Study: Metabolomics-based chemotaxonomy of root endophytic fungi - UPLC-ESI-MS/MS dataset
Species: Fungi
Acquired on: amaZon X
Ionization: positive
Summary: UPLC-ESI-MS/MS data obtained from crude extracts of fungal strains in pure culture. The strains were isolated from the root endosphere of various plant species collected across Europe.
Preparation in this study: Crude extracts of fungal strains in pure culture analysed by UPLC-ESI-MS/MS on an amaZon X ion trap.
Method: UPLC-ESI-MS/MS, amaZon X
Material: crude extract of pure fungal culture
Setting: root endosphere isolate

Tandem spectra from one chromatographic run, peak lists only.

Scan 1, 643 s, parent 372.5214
1. 116.0884	668
2. 207.0532	47
3. 265.2146	39
4. 270.1783	45
5. 282.2884	281
6. 283.1872	75
7. 300.2159	999
8. 301.2622	289
9. 330.1155	33
10. 336.3314	84
11. 337.2339	39
12. 353.2082	34
13. 354.3473	235
14. 355.3177	120

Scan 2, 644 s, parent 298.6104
1. 137.1080	156
2. 141.1427	94
3. 159.1783	130
4. 160.9283	60
5. 173.0359	124
6. 175.1717	125
7. 185.9451	113
8. 189.2406	110
9. 199.0843	74
10. 203.9283	138
11. 209.2084	107
12. 217.8960	54
13. 221.2407	279
14. 227.1140	52
15. 229.1783	46
16. 239.1154	131
17. 241.0843	43
18. 243.0765	60
19. 247.1466	71
20. 251.9279	59
21. 255.0525	140
22. 257.3113	224
23. 261.1865	109
24. 271.1149	46
25. 275.8070	106
26. 279.1750	999
27. 280.1471	203
28. 284.0535	89

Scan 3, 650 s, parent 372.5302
1. 116.1042	106
2. 268.1901	32
3. 282.2731	71
4. 283.2303	999
5. 284.2571	206
6. 300.2698	186
7. 310.3365	117
8. 311.3553	32
9. 354.3382	141
10. 355.3484	56

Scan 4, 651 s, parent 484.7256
1. 192.1240	34
2. 210.1132	185
3. 228.0761	575
4. 229.1263	79
5. 282.3159	61
6. 300.3724	72
7. 326.2533	73
8. 328.2350	35
9. 344.2622	319
10. 345.3047	60
11. 448.4002	543
12. 449.4049	164
13. 466.3647	999
14. 467.3383	190
15. 468.3220	53

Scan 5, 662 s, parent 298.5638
1. 185.9595	951
2. 261.1159	909
3. 268.2148	548
4. 273.8299	140
5. 279.0234	999
6. 280.0844	312

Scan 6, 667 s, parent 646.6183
1. 215.0591	129
2. 233.0400	622
3. 236.0840	90
4. 256.1008	92
5. 271.2155	154
6. 284.0627	173
7. 289.2244	759
8. 290.2050	160
9. 302.0765	128
10. 345.1086	217
11. 346.1916	92
12. 363.2644	517
13. 364.2122	109
14. 386.2723	92
15. 397.2199	193
16. 413.3113	139
17. 414.2304	532
18. 432.2236	113
19. 452.1623	90
20. 468.2620	135
21. 485.2833	614
22. 487.2213	113
23. 506.2648	219
24. 507.2023	162
25. 600.3345	178
26. 602.5175	114
27. 628.3486	999
28. 629.3512	275

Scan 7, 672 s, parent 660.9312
1. 229.0665	89
2. 247.0777	912
3. 270.0591	87
4. 271.1690	131
5. 289.2616	875
6. 290.1963	147
7. 298.1632	90
8. 327.3002	116
9. 345.2880	367
10. 363.2236	293
11. 370.3207	81
12. 386.3009	210
13. 414.2881	457
14. 415.2802	140
15. 416.2747	216
16. 466.1247	139
17. 481.3139	210
18. 499.3349	715
19. 500.3285	237
20. 501.2353	137
21. 506.2827	324
22. 507.2972	153
23. 614.4499	123
24. 616.3207	140
25. 624.2670	96
26. 642.3408	999
27. 643.2746	373
28. 644.3190	310

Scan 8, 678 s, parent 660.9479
1. 200.0421	76
2. 247.1342	731
3. 248.1471	97
4. 271.2327	80
5. 289.2442	833
6. 290.2885	173
7. 298.0712	126
8. 327.3276	126
9. 345.2724	317
10. 363.3137	382
11. 386.3284	104
12. 388.3540	129
13. 396.3033	126
14. 414.3138	537
15. 415.2343	126
16. 416.2892	178
17. 481.3033	160
18. 482.2896	78
19. 499.2958	466
20. 500.3002	163
21. 501.3279	225
22. 506.2693	386
23. 596.4186	91
24. 614.3297	171
25. 616.3607	95
26. 642.3397	999
27. 643.3262	274
28. 644.3190	197

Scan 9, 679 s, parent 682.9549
1. 277.0314	52
2. 292.0657	31
3. 338.1040	39
4. 364.0788	64
5. 365.0731	50
6. 366.1493	46
7. 385.3526	62
8. 410.4507	51
9. 420.1461	105
10. 437.3118	41
11. 452.2940	34
12. 453.2399	38
13. 456.3118	44
14. 477.3764	48
15. 521.3102	177
16. 523.2769	38
17. 524.3639	33
18. 539.3158	999
19. 540.3256	375
20. 541.3419	548
21. 542.3013	105
22. 567.2484	39
23. 599.2845	148
24. 654.3030	40
25. 665.2994	393
26. 666.3238	146

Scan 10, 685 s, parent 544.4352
1. 173.0920	44
2. 175.1182	107
3. 199.1419	43
4. 215.0916	52
5. 251.1077	55
6. 253.1096	47
7. 267.1640	43
8. 269.1056	63
9. 279.1391	57
10. 283.3036	55
11. 307.1989	75
12. 325.2157	48
13. 329.1207	39
14. 335.1453	48
15. 360.3124	42
16. 365.1951	41
17. 377.2970	999
18. 378.2807	157
19. 393.2222	146
20. 394.3332	49
21. 411.2645	195
22. 483.1397	90
23. 487.2916	62
24. 497.1663	42
25. 524.3756	57
26. 525.2734	175
27. 526.2865	96
28. 527.2212	67

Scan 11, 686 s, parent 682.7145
1. 364.1500	39
2. 365.0566	31
3. 366.1421	35
4. 385.2944	33
5. 420.1305	82
6. 454.3376	32
7. 521.3003	60
8. 523.3815	50
9. 539.3203	794
10. 540.3199	249
11. 541.3407	325
12. 567.2981	55
13. 599.2399	206
14. 636.3633	39
15. 664.3576	35
16. 665.2993	999
17. 666.2817	249

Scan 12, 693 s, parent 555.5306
1. 208.2097	124
2. 229.1158	194
3. 300.0295	145
4. 314.2794	170
5. 364.9160	144
6. 367.0738	163
7. 371.2449	191
8. 396.1339	124
9. 414.2175	135
10. 424.1622	146
11. 449.2122	139
12. 467.1236	124
13. 467.3049	205
14. 499.8660	193
15. 504.7838	195
16. 511.2343	999
17. 512.2112	147
18. 525.4177	124
19. 527.4912	200
20. 528.6876	135
21. 530.5050	134
22. 532.0435	147
23. 536.3674	602
24. 537.2961	340
25. 538.2172	252
26. 538.6165	181
27. 539.2054	541
28. 546.2719	159

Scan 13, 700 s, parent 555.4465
1. 177.1321	168
2. 191.2044	164
3. 251.0471	418
4. 252.1470	139
5. 277.1072	207
6. 283.2005	209
7. 293.9593	150
8. 301.1923	188
9. 329.2382	155
10. 349.0908	127
11. 361.1349	254
12. 371.1761	532
13. 427.3041	132
14. 441.2176	173
15. 448.9094	202
16. 449.1945	291
17. 465.1611	258
18. 467.2636	246
19. 493.1562	260
20. 509.0661	170
21. 511.2895	774
22. 512.1693	199
23. 525.5219	262
24. 536.2435	371
25. 537.4509	552
26. 538.1122	197
27. 539.2654	999
28. 546.4906	198

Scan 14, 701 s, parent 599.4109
1. 286.9594	144
2. 315.2856	100
3. 379.1380	105
4. 391.1625	112
5. 393.0859	96
6. 395.2011	90
7. 415.2121	530
8. 416.1292	95
9. 417.1909	94
10. 467.1953	89
11. 468.3297	101
12. 493.3155	111
13. 500.1314	97
14. 501.0342	88
15. 511.2536	372
16. 512.1851	132
17. 537.0361	92
18. 541.1875	164
19. 550.4907	111
20. 551.1556	97
21. 552.9636	108
22. 555.2330	999
23. 556.2100	397
24. 566.8344	103
25. 580.3359	172
26. 580.9554	199
27. 582.2411	185
28. 597.2128	136

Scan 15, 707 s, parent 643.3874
1. 259.0060	80
2. 303.0761	80
3. 368.2740	86
4. 403.9906	75
5. 405.3123	70
6. 459.1876	72
7. 467.1426	128
8. 493.1475	149
9. 494.2186	128
10. 528.1174	175
11. 529.1789	999
12. 530.2292	183
13. 531.0859	80
14. 538.1618	118
15. 555.3250	144
16. 556.1965	217
17. 557.2220	117
18. 566.5536	97
19. 581.2537	172
20. 582.3324	97
21. 598.2418	77
22. 599.2523	625
23. 600.2193	262
24. 614.3222	81
25. 624.2353	172
26. 625.1741	105
27. 632.7407	70
28. 641.2475	141

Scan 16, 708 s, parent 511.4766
1. 177.0384	168
2. 301.0727	134
3. 327.1560	999
4. 328.1325	176
5. 335.0757	127
6. 339.0928	164
7. 377.3527	151
8. 378.2431	123
9. 395.2032	145
10. 399.1371	960
11. 400.2425	158
12. 408.8560	140
13. 411.1373	157
14. 422.2853	123
15. 423.1357	172
16. 425.2018	160
17. 449.2646	239
18. 465.2228	147
19. 467.2157	444
20. 468.1804	241
21. 475.0709	216
22. 481.0627	147
23. 492.2450	266
24. 493.0427	843
25. 493.9203	167
26. 494.1971	175
27. 495.0340	130
28. 509.9715	124

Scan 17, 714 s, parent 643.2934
1. 527.2402	56
2. 528.1952	242
3. 529.2100	999
4. 530.2021	148
5. 581.2361	40
6. 599.2883	79
7. 600.3220	33
8. 624.3388	41
9. 641.2610	59

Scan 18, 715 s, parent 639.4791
1. 527.2070	999
2. 528.1991	318
3. 529.2128	110
4. 621.2329	48

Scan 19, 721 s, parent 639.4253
1. 527.2070	661
2. 528.2159	257
3. 529.2197	105
4. 555.2382	579
5. 556.2391	107
6. 620.2010	31
7. 621.2726	999
8. 622.2476	368
9. 623.2972	44

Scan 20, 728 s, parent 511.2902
1. 283.1355	193
2. 287.1287	240
3. 311.1337	190
4. 323.1468	169
5. 327.0582	492
6. 328.1629	302
7. 358.2098	217
8. 376.1779	379
9. 376.3979	360
10. 377.2773	267
11. 379.2241	289
12. 399.1386	441
13. 405.1580	207
14. 417.2094	205
15. 423.2085	589
16. 449.2852	348
17. 450.1655	176
18. 454.7101	193
19. 464.8053	192
20. 467.2142	999
21. 476.4132	390
22. 490.0252	168
23. 491.2717	170
24. 491.4438	182
25. 492.3660	370
26. 493.2165	622
27. 494.2022	250
28. 494.4432	440

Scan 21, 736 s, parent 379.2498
1. 133.1522	98
2. 143.1171	126
3. 145.1271	336
4. 157.1428	161
5. 159.1308	252
6. 171.0941	158
7. 173.1523	106
8. 185.0789	220
9. 197.1498	105
10. 199.1530	259
11. 201.1162	153
12. 211.1310	114
13. 213.1420	183
14. 225.1321	137
15. 227.1528	166
16. 239.1344	199
17. 253.1736	999
18. 254.1514	207
19. 255.1876	152
20. 267.1776	124
21. 271.2214	111
22. 281.2229	188
23. 283.2163	184
24. 295.1980	729
25. 296.2166	120
26. 309.2103	843
27. 310.2118	185
28. 323.2769	160

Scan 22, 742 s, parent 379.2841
1. 143.0650	103
2. 145.0511	325
3. 157.0990	143
4. 159.0918	273
5. 171.1135	157
6. 173.1339	125
7. 177.1517	143
8. 185.0666	178
9. 187.1168	144
10. 197.0852	144
11. 199.1184	224
12. 211.1097	156
13. 213.0933	106
14. 225.0415	108
15. 227.1527	167
16. 239.1472	170
17. 253.1514	903
18. 255.1852	168
19. 267.1646	155
20. 269.1927	192
21. 281.1592	256
22. 283.1592	113
23. 293.1815	314
24. 295.1725	845
25. 296.1142	119
26. 309.2364	999
27. 310.1953	218
28. 323.2426	105

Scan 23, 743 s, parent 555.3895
1. 183.0845	123
2. 233.1154	161
3. 351.1155	168
4. 357.0230	174
5. 361.1653	334
6. 371.2563	219
7. 385.2437	131
8. 399.1993	127
9. 421.2320	331
10. 444.3074	668
11. 449.1544	158
12. 460.0843	122
13. 467.0364	211
14. 478.1969	154
15. 493.1701	478
16. 505.6802	132
17. 506.9594	152
18. 509.3343	156
19. 510.1781	202
20. 511.1591	999
21. 512.2169	227
22. 513.3013	215
23. 535.3409	280
24. 536.3035	944
25. 537.2709	704
26. 538.5267	319
27. 539.2517	226
28. 553.3572	171

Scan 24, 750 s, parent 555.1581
1. 255.0864	59
2. 285.1352	111
3. 301.1058	45
4. 353.1329	41
5. 368.1474	46
6. 372.1566	42
7. 378.0855	72
8. 405.1649	74
9. 409.1161	39
10. 411.1159	44
11. 419.1351	999
12. 420.1217	206
13. 421.2373	35
14. 468.2800	48
15. 493.3717	59
16. 508.8776	39
17. 511.2233	295
18. 521.4180	63
19. 522.1467	49
20. 524.2029	38
21. 528.2719	37
22. 536.4171	62
23. 537.2238	96
24. 538.0249	55
25. 538.4102	862
26. 539.3841	72
27. 540.7417	40
28. 553.2163	92

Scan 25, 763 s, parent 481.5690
1. 355.2131	999
2. 356.1667	207
3. 357.2121	307
4. 463.2165	37

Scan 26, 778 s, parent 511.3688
1. 180.0992	240
2. 257.1091	316
3. 282.6929	245
4. 301.2249	167
5. 327.1829	327
6. 335.1812	162
7. 377.1790	195
8. 394.6782	360
9. 399.1609	309
10. 403.2001	217
11. 411.1960	182
12. 412.2451	168
13. 425.2943	196
14. 441.2102	176
15. 449.1430	230
16. 451.3818	152
17. 467.2029	999
18. 468.2761	459
19. 490.9294	156
20. 491.4661	474
21. 491.9935	185
22. 492.3211	433
23. 492.9946	339
24. 493.3975	777
25. 494.4436	434
26. 498.9314	153
27. 500.3975	199
28. 500.7932	190

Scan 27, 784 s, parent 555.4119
1. 205.9895	244
2. 236.0844	208
3. 255.1367	288
4. 257.0227	249
5. 303.0977	208
6. 319.9912	158
7. 327.1478	171
8. 356.9771	179
9. 371.0092	999
10. 371.9324	447
11. 372.8403	156
12. 373.1307	346
13. 383.2719	221
14. 424.1551	258
15. 428.0225	151
16. 449.2574	266
17. 467.2549	222
18. 475.2150	215
19. 511.2525	910
20. 512.2118	196
21. 519.3143	200
22. 524.3956	197
23. 535.1149	183
24. 536.6077	687
25. 537.3268	674
26. 538.0695	157
27. 538.3667	232
28. 546.3031	168

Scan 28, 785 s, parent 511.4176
1. 185.1770	158
2. 259.1435	165
3. 261.0531	138
4. 283.0497	160
5. 299.1155	172
6. 327.1497	132
7. 328.0689	232
8. 361.0452	145
9. 377.2828	999
10. 378.2730	248
11. 379.1125	217
12. 381.1736	165
13. 400.2477	175
14. 423.3134	217
15. 425.1927	133
16. 449.2527	541
17. 455.2945	165
18. 466.3227	148
19. 467.1447	766
20. 468.1820	478
21. 475.3858	203
22. 479.2069	186
23. 491.3621	509
24. 491.5409	251
25. 492.4129	163
26. 493.3397	737
27. 494.3379	277
28. 509.4973	219

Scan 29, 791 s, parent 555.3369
1. 327.1552	232
2. 361.0758	201
3. 418.3655	218
4. 469.2704	174
5. 477.1277	183
6. 479.2066	181
7. 493.1877	209
8. 495.0614	656
9. 496.0326	296
10. 497.0466	454
11. 511.3004	761
12. 512.1249	190
13. 512.9492	214
14. 513.1481	193
15. 517.2823	183
16. 530.4941	175
17. 532.9216	372
18. 534.3279	213
19. 535.4543	514
20. 535.8400	318
21. 536.2393	276
22. 537.3771	999
23. 538.1271	198
24. 538.3789	304
25. 542.3993	180
26. 545.0649	231
27. 546.7767	159
28. 551.8247	195

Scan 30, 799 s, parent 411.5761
1. 173.0982	59
2. 175.0518	86
3. 191.0282	211
4. 192.1186	32
5. 213.1082	46
6. 215.1166	54
7. 227.0557	41
8. 231.0882	61
9. 267.1201	91
10. 269.1476	53
11. 323.1988	57
12. 393.2870	999
13. 394.2698	303
14. 395.3162	40

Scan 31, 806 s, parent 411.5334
1. 173.0424	55
2. 175.1177	65
3. 191.0467	188
4. 201.1088	84
5. 213.0982	55
6. 215.0945	58
7. 267.1408	61
8. 268.1605	44
9. 269.1519	91
10. 285.1015	51
11. 287.1829	51
12. 309.1425	80
13. 323.1970	45
14. 327.1789	49
15. 337.3324	37
16. 339.2520	33
17. 346.0847	31
18. 351.2130	39
19. 353.2648	56
20. 364.1914	34
21. 375.1669	31
22. 382.3191	38
23. 383.2185	47
24. 392.3032	72
25. 393.2948	999
26. 394.3059	188

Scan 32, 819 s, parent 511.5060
1. 255.0851	165
2. 256.2687	999
3. 283.1472	435
4. 283.3487	319
5. 284.2811	161
6. 311.2340	128
7. 314.2255	130
8. 317.0514	172
9. 345.0861	135
10. 361.1349	170
11. 371.1681	124
12. 379.2108	132
13. 382.1468	125
14. 423.0726	156
15. 426.2379	181
16. 429.2094	126
17. 430.8033	153
18. 464.5065	140
19. 467.2228	750
20. 474.2892	141
21. 475.3066	302
22. 477.2388	129
23. 487.7136	169
24. 491.9084	156
25. 492.3789	473
26. 493.3354	139
27. 494.2131	324
28. 495.3475	130

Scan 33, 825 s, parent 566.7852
1. 341.3062	667
2. 342.2996	159
3. 359.2343	41
4. 385.7203	52
5. 387.2292	999
6. 387.7058	359
7. 388.2238	348
8. 388.7435	63
9. 389.1917	36
10. 415.1522	39
11. 507.2344	81

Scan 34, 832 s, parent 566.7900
1. 313.2558	48
2. 327.1898	112
3. 341.3027	233
4. 342.3421	37
5. 357.2504	106
6. 387.2245	229
7. 387.7074	203
8. 388.2358	155
9. 388.7246	43
10. 463.3314	46
11. 507.2509	48
12. 511.4745	39
13. 532.4597	41
14. 547.4742	46
15. 548.5751	34
16. 550.4686	70
17. 550.9102	49
18. 551.3636	999

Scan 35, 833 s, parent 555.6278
1. 307.0844	188
2. 337.1765	235
3. 361.0770	229
4. 371.2067	185
5. 378.2538	519
6. 379.0844	194
7. 423.1442	332
8. 425.0820	204
9. 449.1292	329
10. 454.2412	238
11. 461.3219	258
12. 484.3030	188
13. 493.2061	242
14. 508.3159	553
15. 509.3781	355
16. 511.1845	999
17. 512.1694	388
18. 515.5482	194
19. 517.8907	196
20. 519.3418	856
21. 521.2317	199
22. 532.4198	270
23. 535.1987	194
24. 536.5183	210
25. 537.1783	400
26. 537.7145	182
27. 538.4483	281
28. 539.3514	263

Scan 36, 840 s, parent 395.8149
1. 185.0985	43
2. 199.1459	44
3. 211.1429	53
4. 213.2040	43
5. 215.0922	46
6. 225.1360	39
7. 237.1275	84
8. 241.1396	91
9. 251.1427	244
10. 252.1200	46
11. 253.1839	94
12. 265.1640	41
13. 269.2184	332
14. 270.1708	86
15. 271.1832	113
16. 283.1871	74
17. 293.1912	402
18. 294.2000	89
19. 295.2285	38
20. 297.1776	51
21. 307.2087	233
22. 311.2441	999
23. 312.1723	239
24. 325.2238	176
25. 335.2678	77
26. 337.2593	57
27. 377.2841	821
28. 378.2610	239

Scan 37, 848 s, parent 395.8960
1. 185.1459	77
2. 199.1286	56
3. 215.1962	66
4. 225.1557	58
5. 237.1145	80
6. 241.1171	59
7. 251.1415	281
8. 252.1371	96
9. 253.1202	53
10. 269.1672	339
11. 270.1659	104
12. 271.1942	61
13. 283.2169	72
14. 293.2038	326
15. 294.1849	100
16. 297.1430	107
17. 307.1913	240
18. 308.1034	71
19. 311.1851	999
20. 312.1574	252
21. 325.2021	170
22. 335.1522	71
23. 336.1947	55
24. 337.2661	106
25. 376.3074	78
26. 377.3047	841
27. 378.3106	304
28. 379.2131	52

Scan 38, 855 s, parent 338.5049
1. 106.0196	47
2. 134.0589	999
3. 135.0940	66
4. 226.0216	57
5. 226.1820	38
6. 238.8568	61
7. 256.1497	31
8. 266.1683	281
9. 267.1483	536
10. 268.1862	123
11. 281.1543	48
12. 282.2152	80
13. 320.1467	32

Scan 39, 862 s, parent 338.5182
1. 109.0497	63
2. 123.0837	92
3. 134.0879	999
4. 141.0848	84
5. 142.0844	61
6. 170.0552	71
7. 191.0886	61
8. 205.1219	70
9. 207.1161	108
10. 208.0531	61
11. 210.1069	80
12. 226.0853	82
13. 249.2095	77
14. 252.2739	62
15. 256.2136	67
16. 264.9349	115
17. 266.2087	407
18. 267.1647	906
19. 268.1386	169
20. 276.9907	61
21. 280.1544	107
22. 281.3227	66
23. 282.1854	111
24. 296.2846	77
25. 303.2968	603
26. 309.1519	93
27. 320.3657	78
28. 321.3493	552

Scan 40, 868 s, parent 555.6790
1. 218.0536	202
2. 229.2079	279
3. 230.0529	305
4. 280.0222	245
5. 300.3341	221
6. 301.0781	208
7. 305.2139	212
8. 317.0532	215
9. 327.0794	489
10. 331.9915	204
11. 359.1471	235
12. 375.2717	304
13. 409.3354	312
14. 423.2693	245
15. 449.3673	337
16. 453.3968	232
17. 457.3029	260
18. 467.0954	242
19. 468.3271	334
20. 489.2093	247
21. 491.0230	244
22. 493.2146	571
23. 509.3278	304
24. 511.2016	999
25. 512.2200	427
26. 519.5843	321
27. 521.3281	329
28. 536.4098	689

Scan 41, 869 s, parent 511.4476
1. 170.9963	225
2. 256.2073	401
3. 257.2793	502
4. 283.2444	232
5. 285.0447	350
6. 289.1476	196
7. 298.3621	287
8. 299.1138	285
9. 338.3342	192
10. 371.2718	330
11. 376.9910	314
12. 377.3812	290
13. 379.0999	280
14. 380.0532	241
15. 395.1180	241
16. 405.3067	193
17. 449.1130	482
18. 455.3034	260
19. 464.8667	270
20. 467.1391	999
21. 468.2664	365
22. 481.8682	280
23. 492.1129	321
24. 492.4007	241
25. 493.2749	246
26. 494.0067	224
27. 495.4146	234
28. 509.4635	644

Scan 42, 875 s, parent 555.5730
1. 249.0842	98
2. 270.1960	122
3. 287.1476	134
4. 297.2200	139
5. 299.1964	85
6. 305.0830	89
7. 313.0026	102
8. 318.2846	151
9. 372.0853	96
10. 377.1187	101
11. 392.2307	115
12. 407.2717	122
13. 415.2062	154
14. 423.1883	146
15. 449.2190	237
16. 463.0536	86
17. 465.1637	120
18. 467.1802	265
19. 489.1169	98
20. 493.3069	166
21. 511.2189	999
22. 512.2220	115
23. 513.2723	117
24. 520.7156	138
25. 538.5047	205
26. 538.8318	101
27. 546.3035	118
28. 553.2620	163

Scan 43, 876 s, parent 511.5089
1. 227.0479	188
2. 229.1462	177
3. 244.0842	187
4. 283.1255	670
5. 284.2894	218
6. 327.0890	370
7. 331.2720	150
8. 361.1501	156
9. 362.1782	149
10. 379.1361	218
11. 423.0690	167
12. 439.2958	171
13. 444.1471	145
14. 449.1655	371
15. 465.0298	142
16. 466.2473	212
17. 467.2422	999
18. 469.3581	159
19. 490.5268	222
20. 491.7426	150
21. 492.3351	525
22. 493.1945	615
23. 493.3560	171
24. 494.3165	407
25. 499.7348	191
26. 507.1783	147
27. 507.6203	141
28. 509.1223	251

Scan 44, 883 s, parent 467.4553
1. 133.0909	195
2. 155.1731	187
3. 198.9522	220
4. 227.1604	226
5. 229.1406	448
6. 243.0842	459
7. 283.0798	274
8. 304.0219	213
9. 308.0531	160
10. 311.1190	285
11. 319.2687	178
12. 337.1273	175
13. 339.2150	397
14. 385.0519	198
15. 405.1694	168
16. 407.2905	345
17. 419.2699	181
18. 419.7730	228
19. 420.8676	188
20. 421.2009	170
21. 423.1874	999
22. 424.1750	252
23. 426.2718	158
24. 441.2095	345
25. 447.3192	159
26. 448.2559	568
27. 450.3846	295
28. 451.3052	290

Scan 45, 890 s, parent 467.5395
1. 191.0797	216
2. 193.1620	300
3. 229.1913	226
4. 239.0734	591
5. 250.2392	277
6. 279.2988	219
7. 283.1753	571
8. 290.1157	212
9. 306.3225	270
10. 310.2094	258
11. 327.2733	305
12. 335.1287	267
13. 337.8037	335
14. 338.1107	336
15. 355.0487	278
16. 355.2473	213
17. 380.3870	293
18. 418.1216	352
19. 420.3050	292
20. 421.0972	619
21. 422.3215	287
22. 423.1331	795
23. 424.1965	606
24. 425.1156	241
25. 447.3452	478
26. 448.3140	212
27. 449.2888	999
28. 451.2966	290

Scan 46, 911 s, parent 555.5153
1. 199.1035	142
2. 213.0219	159
3. 257.2090	87
4. 260.9905	89
5. 272.1155	99
6. 288.9905	69
7. 301.1555	118
8. 323.1472	69
9. 325.3029	96
10. 327.2368	104
11. 347.2725	89
12. 371.1285	112
13. 379.1154	90
14. 405.1917	166
15. 407.2417	68
16. 411.0533	99
17. 423.1616	159
18. 438.9906	67
19. 449.2185	234
20. 467.2231	393
21. 469.0219	169
22. 493.1572	108
23. 509.9915	170
24. 511.1856	999
25. 512.1846	110
26. 518.4515	80
27. 537.4183	216
28. 553.4769	72

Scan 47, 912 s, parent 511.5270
1. 177.1082	228
2. 217.0839	290
3. 273.0470	235
4. 283.2919	633
5. 324.3972	152
6. 327.1764	191
7. 353.3975	202
8. 360.8969	162
9. 379.0980	416
10. 397.2373	165
11. 405.1519	215
12. 424.0333	173
13. 435.1517	146
14. 449.1255	163
15. 452.0542	246
16. 457.3655	185
17. 467.1561	999
18. 467.3595	207
19. 468.1468	216
20. 469.1199	338
21. 469.4210	194
22. 474.3031	168
23. 482.4995	206
24. 492.1601	161
25. 493.2768	362
26. 494.4758	153
27. 495.2701	241
28. 500.2405	186

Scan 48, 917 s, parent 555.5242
1. 214.2405	133
2. 222.0844	125
3. 228.0842	131
4. 317.0844	339
5. 327.9284	131
6. 361.0869	247
7. 367.0228	135
8. 371.1534	360
9. 377.3741	632
10. 378.3969	132
11. 379.1608	223
12. 393.3030	138
13. 395.2136	181
14. 399.1783	128
15. 415.3551	192
16. 423.1472	179
17. 449.2216	302
18. 455.3442	249
19. 467.2034	321
20. 493.2163	253
21. 494.1425	208
22. 495.1719	188
23. 511.1649	999
24. 512.3229	248
25. 535.3068	133
26. 536.3311	127
27. 537.3413	136
28. 539.1783	359

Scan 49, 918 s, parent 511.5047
1. 241.0520	75
2. 243.0900	73
3. 283.1679	276
4. 359.1155	68
5. 361.2148	181
6. 365.1470	97
7. 379.1683	136
8. 384.1833	102
9. 389.2409	75
10. 405.0655	102
11. 423.1621	236
12. 449.1959	129
13. 458.1469	96
14. 465.1158	123
15. 465.4073	126
16. 467.2062	999
17. 468.2280	170
18. 469.1765	81
19. 476.3576	71
20. 477.0224	81
21. 477.3840	118
22. 479.4407	92
23. 492.3146	141
24. 493.1239	74
25. 493.5703	116
26. 494.2287	241
27. 495.3221	153
28. 509.0963	112

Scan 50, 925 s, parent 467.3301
1. 226.0532	345
2. 239.0379	573
3. 243.1322	480
4. 269.1198	417
5. 273.1288	555
6. 283.2009	387
7. 299.1803	374
8. 300.1879	430
9. 337.1049	442
10. 338.0842	276
11. 354.9958	619
12. 377.1534	313
13. 391.1469	307
14. 392.3362	479
15. 405.2532	999
16. 406.3361	343
17. 412.1482	279
18. 423.1941	969
19. 424.1975	484
20. 426.7407	330
21. 445.8032	354
22. 447.3932	545
23. 449.1695	822
24. 450.3542	399
25. 450.6522	427
26. 451.2743	848
27. 456.6538	317
28. 465.3165	312

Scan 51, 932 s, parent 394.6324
1. 134.1073	999
2. 135.0659	185
3. 282.1585	45
4. 283.1898	49
5. 308.2047	58
6. 322.2318	394
7. 323.2262	452
8. 324.2245	62
9. 336.2092	34
